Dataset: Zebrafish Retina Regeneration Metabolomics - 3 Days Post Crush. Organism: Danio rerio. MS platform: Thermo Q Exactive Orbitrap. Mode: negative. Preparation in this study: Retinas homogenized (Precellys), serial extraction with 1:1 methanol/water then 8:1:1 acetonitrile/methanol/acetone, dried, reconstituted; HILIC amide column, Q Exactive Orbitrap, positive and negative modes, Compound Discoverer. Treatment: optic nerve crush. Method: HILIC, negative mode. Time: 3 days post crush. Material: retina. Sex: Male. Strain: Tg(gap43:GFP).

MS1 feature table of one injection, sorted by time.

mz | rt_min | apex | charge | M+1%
426.126 | 6.41 | 1.6e6 | 1 | 17
416.142 | 6.41 | 1.5e6 | 1 | 15
221.067 | 6.41 | 1.2e6 | 1 | 7
683.227 | 6.41 | 1.2e6 | 1 | 24
101.023 | 6.41 | 9.5e5 | - | -
281.088 | 6.41 | 6.1e5 | - | -
483.134 | 6.41 | 5.6e5 | 1 | 18
466.125 | 6.41 | 5.4e5 | 1 | 17
143.034 | 6.41 | 5.2e5 | - | -
538.190 | 6.41 | 3.6e5 | - | -
423.113 | 6.41 | 3.0e5 | 1 | 22
263.078 | 6.41 | 2.9e5 | - | -
204.051 | 6.41 | 2.8e5 | - | -
113.023 | 6.41 | 2.8e5 | - | -
387.115 | 6.41 | 2.6e5 | - | -
130.022 | 6.41 | 2.5e5 | - | -
441.035 | 6.41 | 2.4e5 | - | -
496.180 | 6.41 | 2.3e5 | - | -
461.153 | 6.41 | 2.1e5 | - | -
545.174 | 6.41 | 1.7e5 | - | -
303.070 | 6.41 | 1.6e5 | - | -
475.132 | 6.41 | 1.6e5 | - | -
244.131 | 6.41 | 1.5e5 | - | -
415.110 | 6.41 | 1.3e5 | - | -
323.099 | 6.41 | 1.2e5 | - | -
719.204 | 6.41 | 1.1e5 | - | -
457.051 | 6.41 | 1.1e5 | - | -
247.990 | 6.43 | 7.0e5 | - | -
171.038 | 6.43 | 2.8e5 | - | -
245.078 | 6.43 | 2.7e5 | - | -
498.145 | 6.43 | 1.9e5 | - | -
249.987 | 6.43 | 1.3e5 | - | -
542.171 | 6.43 | 1.3e5 | - | -
293.115 | 6.43 | 1.3e5 | - | -
364.986 | 6.43 | 1.0e5 | - | -
156.027 | 6.45 | 1.6e6 | 1 | 4
254.982 | 6.45 | 9.7e5 | - | -
170.012 | 6.45 | 3.9e5 | - | -
103.039 | 6.45 | 3.7e5 | - | -
175.024 | 6.45 | 3.6e5 | - | -
